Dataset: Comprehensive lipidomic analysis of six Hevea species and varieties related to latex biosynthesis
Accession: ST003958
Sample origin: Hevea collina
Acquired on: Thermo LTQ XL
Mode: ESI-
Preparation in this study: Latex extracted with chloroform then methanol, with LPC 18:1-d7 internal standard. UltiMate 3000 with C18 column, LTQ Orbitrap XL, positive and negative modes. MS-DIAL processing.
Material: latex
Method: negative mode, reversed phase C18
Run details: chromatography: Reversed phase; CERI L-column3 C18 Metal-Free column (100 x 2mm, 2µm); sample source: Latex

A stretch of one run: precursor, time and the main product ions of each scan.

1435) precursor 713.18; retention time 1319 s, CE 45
713.18;100%
119.65;28%
643.43;24%
141.96;23%
102.01;23%
159.14;22%
118.24;22%
310.11;21%
129.16;21%
211.30;21%
218.88;19%

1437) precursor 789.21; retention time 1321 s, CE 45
789.21;100%
138.52;14%
159.95;12%
218.43;11%
248.83;11%
157.56;11%
144.49;11%
350.02;11%
495.95;11%
231.26;11%
446.49;10%
438.32;10%
271.68;10%
371.43;10%
102.63;10%
256.15;10%
486.68;10%
364.80;10%

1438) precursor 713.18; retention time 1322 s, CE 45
713.18;100%
669.19;45%
149.18;23%
418.14;21%
493.15;20%
597.94;20%
148.40;19%
117.72;19%
108.84;18%
141.02;17%
249.25;17%
104.60;16%

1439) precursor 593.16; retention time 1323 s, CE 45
593.16;100%
487.61;31%
414.57;27%
229.38;25%
505.53;24%
146.17;24%
395.74;24%
393.00;23%
130.06;22%
182.94;22%
534.49;22%
124.50;21%
187.85;21%
378.72;21%
129.15;20%
119.65;20%
132.20;20%
273.92;19%

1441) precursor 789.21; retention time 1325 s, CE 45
789.21;100%
544.03;18%
133.27;18%
240.38;18%
603.88;17%
255.62;17%
767.98;17%
141.72;16%
149.24;16%
271.54;15%
265.20;15%
110.16;15%
242.89;15%
110.25;14%
259.48;13%

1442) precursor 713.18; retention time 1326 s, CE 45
713.18;100%
669.19;49%
238.81;23%
398.32;23%
538.23;23%
488.05;23%
104.76;22%
278.45;22%
190.09;21%
176.82;21%
132.02;20%
170.77;20%
207.12;20%
132.18;20%
306.21;19%
260.46;19%
575.91;18%

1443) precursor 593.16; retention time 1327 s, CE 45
593.16;100%
114.79;35%
241.68;35%
200.03;34%
548.46;32%
149.45;32%
116.01;31%
172.84;31%
368.36;31%
157.24;30%
278.45;30%
375.02;30%
198.79;30%
174.83;29%
157.50;27%
100.69;26%

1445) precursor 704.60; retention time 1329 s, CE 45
704.60;100%
328.80;87%
159.24;83%
254.65;81%
412.81;76%
180.51;76%
353.16;75%
551.67;73%
103.20;72%
193.24;72%
138.48;71%
334.76;65%
124.42;64%
107.80;63%
153.06;61%

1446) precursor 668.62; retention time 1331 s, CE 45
668.62;100%
153.51;20%
449.61;19%
470.03;19%
253.62;19%
575.32;19%
113.89;19%
267.97;18%
109.38;18%
150.44;18%
172.67;18%
103.98;18%
171.24;17%
137.65;17%
552.80;17%
133.64;17%
147.24;17%
134.82;16%

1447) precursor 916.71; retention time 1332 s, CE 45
560.54;100%
116.94;100%
496.99;99%
624.76;97%
110.40;95%
817.83;88%
887.00;87%
269.50;87%
133.80;86%
146.63;86%
126.65;85%
684.99;84%
628.43;84%
436.65;84%
606.40;84%
115.62;83%
136.86;82%

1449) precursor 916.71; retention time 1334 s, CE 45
714.29;100%
197.21;83%
397.13;83%
249.74;81%
233.83;79%
523.69;76%
156.75;74%
141.51;73%
785.68;71%
103.79;69%
141.71;68%
212.10;68%
117.60;66%
112.34;65%
214.27;64%
125.03;63%
169.23;61%
169.22;61%

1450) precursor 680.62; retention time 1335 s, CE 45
680.62;100%
129.43;22%
129.96;20%
327.76;17%
100.82;17%
166.63;17%
187.51;17%
611.61;16%
281.32;16%
116.67;16%
143.03;16%
286.00;16%
140.57;15%
136.47;15%
113.86;15%
164.93;15%
525.47;15%
125.77;14%

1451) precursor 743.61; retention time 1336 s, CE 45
430.78;100%
734.20;90%
140.15;81%
230.95;81%
283.63;79%
233.62;79%
411.46;75%
520.25;74%

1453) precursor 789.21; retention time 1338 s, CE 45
789.21;100%
127.30;23%
190.89;21%
172.83;20%
103.46;19%
199.86;19%
531.71;18%
110.65;18%
259.25;17%
197.25;17%
612.95;17%
138.89;17%
622.89;16%
177.35;16%
174.39;15%
276.04;15%
125.68;15%
778.02;15%

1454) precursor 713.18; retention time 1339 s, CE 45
713.18;100%
669.19;46%
163.97;21%
466.33;21%
150.05;21%
449.27;20%
188.39;20%
394.71;20%
340.24;20%
110.54;19%
191.69;19%
168.75;17%

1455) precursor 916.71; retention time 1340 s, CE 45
160.25;100%
153.73;100%
569.69;97%
466.85;97%
385.16;95%
907.59;95%
224.45;93%
225.33;93%
766.60;90%
444.73;89%
655.62;89%
152.73;86%
212.98;84%
264.77;84%
144.19;83%
147.52;83%
102.19;80%

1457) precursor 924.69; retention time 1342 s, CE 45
878.68;100%
101.38;89%
582.72;76%
599.25;76%
518.52;72%
528.70;71%
244.58;71%
509.48;70%
343.85;68%
219.12;67%
546.44;66%
430.28;65%
171.98;63%
198.95;62%
772.37;61%

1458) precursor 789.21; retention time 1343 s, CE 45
789.21;100%
104.10;15%
131.06;14%
323.66;14%
338.06;14%
219.31;13%
550.25;13%
141.46;13%
214.32;12%
117.29;12%
109.69;12%
678.45;12%
152.50;11%
318.44;11%
145.62;11%

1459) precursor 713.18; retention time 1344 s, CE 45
713.18;100%
669.19;64%
276.54;28%
670.19;26%
200.63;26%
231.16;26%
270.19;26%
116.87;25%
238.27;25%
188.35;23%
183.40;23%
108.17;22%
218.72;22%
170.04;21%
135.63;21%
149.60;21%
135.70;20%

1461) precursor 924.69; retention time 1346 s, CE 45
113.91;100%
878.67;95%
128.47;93%
301.72;91%
292.80;89%
793.05;87%
198.84;85%
157.84;81%
132.83;80%
137.51;78%
497.01;76%
116.84;72%
242.78;71%
203.54;70%
125.71;68%
105.29;68%
190.97;68%
203.82;68%

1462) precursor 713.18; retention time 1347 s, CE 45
713.18;100%
669.19;30%
357.30;25%
498.43;20%
313.23;20%
144.27;20%
309.48;19%
174.44;17%
113.36;17%
162.59;17%

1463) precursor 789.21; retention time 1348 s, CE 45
789.21;100%
140.72;16%
264.27;14%
188.49;14%
233.53;13%
171.30;12%
126.17;12%
141.40;12%
417.57;11%
306.17;11%
662.40;11%
114.37;11%
568.33;11%
149.93;11%
147.57;10%

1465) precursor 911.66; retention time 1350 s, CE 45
146.48;100%
799.24;94%
237.00;87%
260.49;83%
697.74;83%
372.20;79%
434.82;79%
144.90;78%
794.61;77%
228.38;76%
614.47;76%
490.08;76%
334.22;72%
113.86;72%
129.33;70%
117.08;66%
117.08;65%

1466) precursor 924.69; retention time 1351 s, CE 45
483.39;100%
173.48;96%
205.69;95%
107.69;93%
125.08;91%
101.77;90%
279.00;89%
502.39;88%
153.89;85%
187.60;85%
167.26;85%
266.85;85%
150.95;85%
867.49;84%
128.83;84%
287.98;83%
394.52;83%
287.84;83%

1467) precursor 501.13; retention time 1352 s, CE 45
501.13;100%
238.19;29%
416.00;27%
426.04;27%
332.07;26%
140.70;26%
104.26;25%
105.84;23%
173.52;23%
158.72;23%
165.79;23%
127.96;23%
232.01;23%
448.77;22%
155.39;21%

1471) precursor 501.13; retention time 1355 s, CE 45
501.13;100%
264.23;32%
126.89;31%
261.38;31%
370.52;30%
112.00;27%
126.11;27%
167.67;27%
165.66;27%
289.09;26%
360.74;26%
112.09;26%
124.40;26%
138.80;25%

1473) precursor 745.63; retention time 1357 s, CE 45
126.37;100%
168.79;99%
565.05;96%
221.77;93%
628.84;93%
363.55;86%
345.66;86%
591.70;86%
232.47;85%
584.31;84%
254.49;83%
132.50;82%
250.07;77%
385.48;75%

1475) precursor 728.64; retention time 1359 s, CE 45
682.64;100%
125.33;19%
205.67;19%
431.65;18%
316.54;18%
152.18;17%
187.14;17%
267.09;17%
221.00;17%
286.38;17%
118.85;16%
205.94;16%
120.04;16%
176.93;16%
492.17;16%
133.96;16%
404.22;16%

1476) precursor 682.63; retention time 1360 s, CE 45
682.63;100%
383.35;17%
146.23;8%
102.16;8%
137.63;8%
616.17;8%
141.36;8%
102.56;8%
101.38;8%
296.02;8%
110.33;7%
117.73;7%
147.46;7%
105.33;7%
149.81;7%
101.34;7%
165.88;7%
113.08;7%

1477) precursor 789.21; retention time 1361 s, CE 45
789.21;100%
147.39;14%
116.73;14%
289.75;13%
329.75;13%
390.53;13%
596.10;13%
121.85;13%
113.59;13%
161.12;12%
167.29;12%
146.43;12%
191.26;12%
342.32;12%
316.98;11%
385.07;11%
148.30;11%

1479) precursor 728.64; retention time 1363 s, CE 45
682.63;100%
691.28;13%
105.84;12%
153.04;12%
305.23;12%
322.31;12%
224.81;11%
286.67;11%
101.27;10%
144.05;10%
665.42;10%
172.03;10%
239.84;10%
208.78;9%
179.51;9%
393.83;9%
257.91;9%
135.54;9%

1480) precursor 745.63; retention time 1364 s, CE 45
745.63;100%
203.56;56%
196.14;52%
103.85;52%
161.30;49%
225.78;49%
356.37;48%
195.39;47%
390.63;47%
319.16;47%
148.66;45%
311.60;42%

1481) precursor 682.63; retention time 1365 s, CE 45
682.63;100%
142.43;8%
286.68;8%
316.05;7%
124.62;7%
551.52;7%
220.50;7%
143.11;6%
116.88;6%
125.21;6%
104.90;6%
446.39;6%
231.38;6%
292.81;6%
344.76;6%
110.55;6%

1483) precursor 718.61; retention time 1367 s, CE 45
718.61;100%
454.31;33%
171.86;32%
275.09;29%
167.29;29%
574.46;29%
196.65;28%
326.40;28%
154.88;28%
127.15;27%
109.77;27%
144.50;27%
232.12;26%
563.06;26%
187.59;26%

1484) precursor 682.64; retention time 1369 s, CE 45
682.63;100%
210.81;14%
379.85;14%
194.78;13%
229.02;13%
511.50;13%
377.67;12%
189.92;12%
221.91;12%
149.91;12%
187.52;12%
206.46;11%
298.59;11%
224.24;11%
163.77;11%
145.30;11%

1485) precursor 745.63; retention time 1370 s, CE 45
101.45;100%
147.46;90%
234.05;79%
223.08;77%
100.83;77%
237.75;76%
222.49;76%
125.07;75%
525.11;75%
366.46;74%
313.31;74%
669.72;73%
111.90;73%
104.24;72%
432.38;70%
363.79;69%
104.86;66%
104.79;65%

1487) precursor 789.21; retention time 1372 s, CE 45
789.21;100%
131.89;18%
776.25;18%
177.53;17%
205.01;16%
171.40;15%
205.25;15%
292.54;15%
155.65;15%
668.61;15%
300.85;15%
156.82;14%
682.86;14%
526.40;14%
322.88;14%
560.45;13%
158.75;13%
217.97;13%

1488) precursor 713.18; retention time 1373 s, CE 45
713.18;100%
669.19;64%
108.48;32%
515.39;31%
250.14;29%
120.37;28%
515.62;26%
340.47;25%
209.34;25%
103.26;25%
182.54;25%
322.81;24%
104.64;24%
280.73;22%

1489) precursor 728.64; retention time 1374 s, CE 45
682.63;100%
720.28;78%
523.36;75%
300.01;68%
360.82;68%
131.78;68%
579.12;67%
164.52;67%
234.59;66%
111.63;65%
161.70;60%
141.17;60%
107.45;60%
172.40;56%
218.97;54%

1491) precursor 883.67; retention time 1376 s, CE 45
640.28;100%
883.67;95%
372.39;93%
122.45;91%
328.79;88%
260.26;87%
274.31;85%
143.05;83%
229.44;82%
273.06;79%
258.89;75%
174.24;75%
170.44;73%
103.93;64%

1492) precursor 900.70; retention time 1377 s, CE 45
854.68;100%
140.80;70%
672.77;65%
554.05;61%
209.58;61%
114.37;59%
102.26;57%
216.70;57%
228.14;57%
217.23;54%
711.43;53%
126.04;52%
312.56;52%
100.25;52%
341.99;50%

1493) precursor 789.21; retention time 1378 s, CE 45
789.22;100%
123.94;17%
178.53;16%
686.28;16%
407.03;16%
427.42;16%
259.73;16%
134.67;15%
240.60;15%
280.06;14%
762.04;14%
216.33;14%
141.21;14%
125.30;13%
136.61;13%
139.62;13%
338.28;13%
119.40;13%

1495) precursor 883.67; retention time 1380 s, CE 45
193.16;100%
883.67;93%
304.63;92%
788.09;91%
191.28;89%
170.81;86%
796.24;84%
181.38;83%
150.36;80%
693.59;79%
137.92;78%
100.93;77%
772.75;77%
271.84;77%
104.31;77%
661.14;75%
373.80;75%
500.09;73%

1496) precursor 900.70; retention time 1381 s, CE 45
854.68;100%
871.46;45%
278.53;43%
454.61;41%
405.57;41%
110.47;40%
766.12;40%
139.60;39%
699.78;38%
324.95;38%
136.66;38%
566.23;37%
317.04;37%
157.13;36%
320.67;35%
173.44;34%
626.41;34%

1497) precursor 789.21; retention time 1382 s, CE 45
789.21;100%
599.63;20%
733.26;19%
193.44;17%
107.73;17%
130.90;16%
109.74;16%
103.05;16%
490.49;16%
366.85;16%
468.22;16%
203.70;16%
282.09;16%
126.15;15%
234.85;15%
148.59;15%
118.93;15%
121.18;15%

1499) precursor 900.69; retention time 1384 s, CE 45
854.70;100%
443.97;90%
112.63;90%
354.16;87%
145.39;87%
251.01;87%
113.27;82%
172.46;81%
109.20;81%
725.44;80%
200.87;79%
556.28;79%
140.64;77%
188.28;75%
100.74;75%
106.86;72%

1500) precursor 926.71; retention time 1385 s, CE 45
281.25;100%
880.72;86%
217.86;56%
475.08;56%
731.40;53%
128.08;52%
208.68;50%
306.54;50%
284.10;48%
104.83;48%
136.56;47%
774.25;45%

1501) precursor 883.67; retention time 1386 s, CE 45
286.78;100%
358.71;99%
881.26;95%
253.53;94%
317.34;91%
222.97;87%
322.24;85%
102.25;85%
130.01;83%
239.15;82%
299.27;79%
139.02;79%
594.89;79%
153.14;78%
143.10;78%
276.04;77%
673.83;77%
115.38;76%

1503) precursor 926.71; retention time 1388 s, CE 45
281.25;100%
880.72;96%
148.34;70%
157.40;67%
174.60;59%
172.22;59%
581.35;58%
212.42;58%
199.52;57%
294.44;56%
140.80;56%
651.27;56%
244.24;55%
176.19;55%
127.95;53%
271.18;53%
108.18;50%
137.78;45%

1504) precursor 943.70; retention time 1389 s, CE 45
438.60;100%
385.93;97%
861.21;86%
106.36;83%
891.50;80%
602.76;79%
422.36;78%
189.50;78%
114.81;77%
930.74;77%
321.38;76%
118.45;73%
122.55;73%
359.59;68%
247.14;67%

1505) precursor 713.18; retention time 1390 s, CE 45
713.19;100%
669.18;58%
666.65;32%
109.99;29%
155.65;27%
230.72;26%
199.37;24%
669.59;24%
238.98;24%
174.40;23%
337.42;23%
290.82;23%
145.48;23%
153.05;23%
318.06;21%
150.01;21%
132.76;21%
151.68;20%

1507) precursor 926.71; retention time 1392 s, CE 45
880.70;100%
295.26;44%
407.36;41%
848.44;39%
715.22;38%
519.84;38%
144.21;37%
685.37;37%
130.79;36%
139.50;36%
101.41;33%
588.28;33%
221.77;32%
119.38;32%
509.22;31%

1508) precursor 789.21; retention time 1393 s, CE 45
789.21;100%
567.52;12%
224.38;11%
351.75;11%
571.57;11%
239.39;11%
193.14;11%
265.86;11%
404.37;11%
113.12;11%
118.13;10%
248.58;10%
503.81;10%
620.31;10%
597.65;9%
133.72;9%
514.07;9%

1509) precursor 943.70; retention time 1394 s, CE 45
174.45;100%
688.68;90%
450.59;80%
300.11;79%
132.06;78%
215.93;75%
124.93;73%
944.06;72%
127.12;71%
429.63;71%
181.80;70%
121.74;69%
104.98;68%
113.87;66%
108.45;59%

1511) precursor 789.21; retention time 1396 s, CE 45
789.22;100%
249.05;13%
596.46;13%
437.53;12%
605.03;12%
443.02;12%
117.53;12%
144.35;12%
114.01;11%
396.88;11%
453.87;11%
124.58;11%
137.73;11%

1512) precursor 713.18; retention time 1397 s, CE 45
713.18;100%
669.19;45%
670.20;37%
337.18;26%
284.66;25%
635.84;25%
135.25;24%
184.02;24%
190.60;23%
327.81;23%
246.04;23%
493.69;22%
102.38;22%
125.81;22%
266.90;22%
187.83;21%
449.47;21%
666.31;20%

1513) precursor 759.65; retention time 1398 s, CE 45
549.68;100%
154.73;93%
198.64;93%
335.26;88%
135.11;82%
506.83;81%
318.32;81%
104.27;80%
554.74;77%
139.91;77%
511.15;77%
562.14;74%
170.83;72%
111.61;72%
184.62;71%
166.01;68%
109.98;68%
119.07;65%

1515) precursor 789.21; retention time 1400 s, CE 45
789.21;100%
202.66;12%
191.91;12%
180.54;11%
103.17;11%
114.67;11%
784.26;10%
129.10;10%
243.11;10%
291.02;10%

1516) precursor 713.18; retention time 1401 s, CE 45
713.18;100%
124.30;27%
139.37;26%
669.20;24%
504.55;22%
107.70;22%
336.26;21%
613.04;21%
609.24;21%
248.34;20%
210.69;20%
156.82;20%
432.93;20%
310.04;19%
213.71;18%
288.88;18%
126.93;17%
361.69;17%

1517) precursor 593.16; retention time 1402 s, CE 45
593.16;100%
591.06;33%
526.61;32%
179.80;31%
512.29;30%
135.78;29%
153.27;28%
335.35;28%
119.81;28%
433.67;27%
200.39;26%
206.99;25%
179.40;25%
252.63;25%
288.60;25%
139.25;24%

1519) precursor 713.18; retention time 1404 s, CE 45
713.18;100%
669.19;51%
374.04;45%
188.80;37%
125.54;36%
132.44;34%
473.61;34%
284.40;33%
213.89;32%
282.32;32%
168.07;32%
232.66;31%
612.58;30%
306.86;29%
424.65;29%
134.63;28%
342.37;26%

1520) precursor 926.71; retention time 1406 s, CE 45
131.53;100%
115.99;98%
717.81;97%
114.11;96%
243.32;92%
611.42;90%
127.15;90%
193.84;88%
459.36;85%
117.71;85%
129.12;85%
192.83;85%
639.14;84%
554.74;84%
207.07;84%
302.50;82%
363.39;76%
149.78;76%

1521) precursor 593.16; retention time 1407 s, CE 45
593.16;100%
223.70;29%
173.60;27%
290.13;26%
239.51;26%
338.48;25%
269.32;25%
147.56;24%
252.07;24%
284.65;24%
468.13;22%

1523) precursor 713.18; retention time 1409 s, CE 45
713.18;100%
669.18;54%
123.18;31%
647.13;28%
480.04;28%
161.05;28%
608.65;28%
248.54;28%
615.44;27%
517.20;27%
340.45;26%
202.22;26%
139.19;26%
186.52;25%
120.76;25%
141.34;25%
106.76;24%
344.61;24%

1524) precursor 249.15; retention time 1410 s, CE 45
213.93;100%
139.62;94%
142.36;93%
227.41;92%
239.58;91%
102.25;87%
152.79;87%
112.74;83%
132.44;81%
156.95;81%
141.74;72%

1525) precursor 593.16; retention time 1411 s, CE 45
593.16;100%
478.29;50%
567.34;46%
196.39;46%
232.69;43%
170.04;43%
430.87;40%
270.34;39%
132.71;39%
154.59;39%
201.07;37%
445.25;37%
205.27;37%
175.75;36%

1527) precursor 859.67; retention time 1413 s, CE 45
145.51;100%
261.85;99%
205.51;86%
115.57;83%
462.85;81%
115.26;73%
700.26;72%
154.16;70%
155.75;70%
127.63;68%
524.65;68%
228.76;67%
153.34;62%

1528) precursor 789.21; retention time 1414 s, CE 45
789.21;100%
111.68;16%
118.98;16%
124.77;15%
503.59;14%
701.58;14%
133.25;14%
379.32;14%
119.85;13%
104.76;13%
457.07;13%
671.55;13%
151.65;13%
155.46;13%

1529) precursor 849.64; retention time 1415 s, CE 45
410.62;100%
127.17;97%
443.50;88%
202.24;87%
784.95;84%
110.38;84%
175.03;81%
104.45;80%
301.34;80%
224.31;79%
121.47;79%
233.32;79%

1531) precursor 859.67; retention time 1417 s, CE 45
120.43;100%
859.67;90%
268.40;90%
229.50;84%
257.99;81%
504.09;79%
126.68;79%
379.52;77%
138.26;76%
279.54;74%
112.99;73%

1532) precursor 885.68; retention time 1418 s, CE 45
252.74;100%
199.34;100%
139.92;97%
212.78;93%
249.68;92%
203.57;91%
100.76;89%
260.39;85%
553.13;84%
635.16;82%
104.04;81%
183.57;80%
388.01;80%
415.41;80%
206.19;79%
858.68;79%
165.05;78%
438.30;75%

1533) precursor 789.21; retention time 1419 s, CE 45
789.21;100%
165.60;15%
250.71;14%
369.99;14%
411.37;13%

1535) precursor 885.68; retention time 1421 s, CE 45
885.68;100%
255.71;42%
594.02;40%
377.22;39%
188.99;37%
507.94;37%
852.59;37%
126.32;37%
134.31;36%
117.65;36%
255.30;35%
109.61;35%
134.81;32%

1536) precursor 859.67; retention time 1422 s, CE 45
859.66;100%
144.34;90%
156.74;87%
153.39;84%
202.56;83%
224.21;83%
251.02;80%
221.54;79%
630.58;79%
492.14;71%
289.51;70%
255.87;70%
396.16;70%
192.30;70%
135.94;69%
143.80;68%
319.59;67%
142.73;66%
